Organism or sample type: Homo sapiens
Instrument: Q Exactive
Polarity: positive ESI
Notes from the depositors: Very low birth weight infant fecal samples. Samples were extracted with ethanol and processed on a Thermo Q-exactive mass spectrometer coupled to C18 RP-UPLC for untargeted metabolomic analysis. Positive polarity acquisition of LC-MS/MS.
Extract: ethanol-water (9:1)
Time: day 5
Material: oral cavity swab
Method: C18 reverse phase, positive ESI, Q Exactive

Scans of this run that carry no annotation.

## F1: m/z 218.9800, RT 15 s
n,ProductMz,abundance
1,82.9451,100
2,218.9839,49
3,90.9767,32
4,147.0139,20
5,129.0033,12
6,200.9728,8
7,159.0140,7
8,80.9480,7
9,190.9896,6
10,85.0285,4
11,143.0192,4

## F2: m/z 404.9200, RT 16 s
n,ProductMz,abundance
1,365.1059,100
2,177.0008,64
3,80.9481,49
4,165.0136,35
5,195.0113,30
6,82.9451,25
7,96.9219,24
8,225.0203,20
9,165.0008,18
10,207.0114,12
11,285.0426,11
12,107.9667,11
13,242.9678,10
14,178.0024,10
15,98.9191,8
16,224.9572,8
17,182.9462,8
18,203.0524,7
19,90.9767,6
20,135.0030,6
21,150.9980,6
22,164.9205,5
23,213.0219,5
24,196.0131,5
25,347.0959,5
26,62.9821,5
27,229.0045,5
28,189.0006,5

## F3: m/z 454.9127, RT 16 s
n,ProductMz,abundance
1,267.0452,100
2,80.9481,94
3,335.0238,29
4,206.8941,26
5,216.9231,19
6,202.9772,15
7,96.9221,15
8,104.9925,15
9,190.9778,15
10,90.9768,14
11,165.0137,13
12,268.0473,12
13,245.0503,12
14,82.9452,11
15,305.0705,11
16,293.0093,10
17,274.9982,10
18,62.9822,10
19,172.9671,9
20,203.0526,9
21,98.9190,9
22,280.0919,8
23,147.0030,8
24,232.9878,7
25,112.8958,7
26,275.0618,7
27,135.0030,7
28,177.0132,6

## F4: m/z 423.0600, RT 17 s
n,ProductMz,abundance
1,365.1057,100
2,80.9480,85
3,203.0527,17
4,366.1091,16
5,185.0421,8
6,303.0090,4

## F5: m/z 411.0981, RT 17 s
n,ProductMz,abundance
1,245.0505,100
2,291.0556,39
3,227.0402,25
4,185.0295,24
5,246.0523,21
6,143.0189,20
7,231.0348,17
8,155.0189,15
9,305.0710,15
10,167.0189,11
11,173.0295,11
12,189.0243,10
13,292.0579,10
14,249.0453,10
15,263.0611,9
16,161.0295,9
17,129.0032,7
18,275.0607,7
19,147.0140,6
20,203.0389,6
21,351.0782,5
22,411.0984,5
23,80.9481,5
24,197.0295,5
25,228.0426,5
26,169.0346,4
27,257.0506,4

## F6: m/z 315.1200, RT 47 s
n,ProductMz,abundance
1,149.0599,100
2,105.0336,16
3,150.0632,10

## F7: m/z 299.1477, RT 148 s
n,ProductMz,abundance
1,299.1463,100
2,114.0663,30
3,265.1428,26
4,127.1117,23
5,133.1012,22
6,252.1706,21
7,99.0441,20
8,155.1067,19
9,161.0963,19
10,81.0701,18
11,263.1638,17
12,97.0648,17
13,93.0699,17
14,71.0495,17
15,95.0855,16
16,107.0492,16
17,183.1013,16
18,221.1538,16
19,195.1014,16
20,151.1120,15
21,179.1067,15
22,59.0496,14
23,123.0804,14
24,107.0856,13
25,125.0962,13
26,111.0804,13
27,83.0856,13
28,105.0335,13

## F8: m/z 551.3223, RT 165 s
n,ProductMz,abundance
1,551.3224,100
2,184.0733,18
3,227.1275,17
4,251.1250,16
5,109.0647,16
6,95.0492,16
7,125.0962,15
8,493.2770,14
9,435.2360,14
10,133.0858,13
11,107.0855,13
12,137.0595,13
13,81.0700,12
14,99.0441,12
15,89.0598,12
16,253.1430,12
17,151.0740,12
18,245.1394,12
19,121.1014,12
20,309.1667,12
21,235.1330,12
22,335.1826,10
23,447.3478,7
24,93.0698,7
25,217.1221,7
26,127.0756,7
27,189.1117,7
28,135.0806,7

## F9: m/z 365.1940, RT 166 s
n,ProductMz,abundance
1,365.1931,100
2,99.0441,9
3,85.0649,7
4,95.0856,7
5,347.1839,7
6,259.1321,6
7,123.0806,6
8,109.1014,6
9,125.0961,6
10,109.0650,6
11,165.0910,6
12,107.0856,5
13,209.1152,5
14,99.0806,5
15,81.0702,5
16,93.0700,5
17,95.0493,5
18,111.0805,4
19,195.1000,4
20,97.0649,4
21,149.0599,4
22,135.0803,4
23,83.0493,4
24,71.0494,3
25,123.0419,3
26,119.0855,3
27,141.0907,3
28,113.0598,3

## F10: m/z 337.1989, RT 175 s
n,ProductMz,abundance
1,337.1979,100
2,99.0442,6
3,95.0856,5
4,123.0805,5
5,319.1896,4
6,125.0959,4
7,81.0701,4
8,107.0855,4
9,155.1065,4
10,85.0649,4
11,109.1013,3
12,93.0698,3
13,149.0959,3
14,290.2102,3
15,99.0804,3
16,95.0491,3
17,301.1795,3
18,83.0493,3
19,109.0647,3
20,135.0808,3
21,121.1011,3
22,97.0649,3
23,111.0803,3
24,209.1169,3
25,163.1115,3
26,137.0595,3
27,153.0908,3
28,319.1528,3

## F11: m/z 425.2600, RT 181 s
n,ProductMz,abundance
1,99.0441,100
2,95.0856,86
3,125.0962,81
4,81.0702,71
5,109.0647,66
6,107.0856,64
7,123.0805,59
8,109.1012,58
9,59.0496,56
10,181.0841,55
11,269.1349,54
12,111.0804,54
13,95.0490,53
14,135.0803,51
15,165.0905,51
16,153.0909,50
17,93.0699,50
18,85.0650,49
19,209.1157,48
20,163.1115,46
21,97.1010,45
22,149.0961,44
23,143.1069,42
24,119.0857,41
25,127.0753,41
26,137.0961,41
27,83.0493,38
28,99.0803,38

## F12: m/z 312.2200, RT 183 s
n,ProductMz,abundance
1,95.0855,100
2,81.0701,96
3,125.0961,89
4,107.0856,88
5,109.1012,78
6,93.0699,75
7,123.0804,69
8,275.2003,68
9,121.1012,65
10,67.0546,64
11,99.0805,61
12,133.1012,61
13,293.2106,57
14,137.0961,52
15,85.0649,51
16,147.1168,48
17,105.0700,48
18,119.0855,47
19,111.0805,45
20,151.1119,45
21,71.0495,45
22,83.0856,45
23,135.1167,43
24,123.1169,43
25,99.0440,40
26,97.0648,39
27,71.0859,39
28,277.2154,39
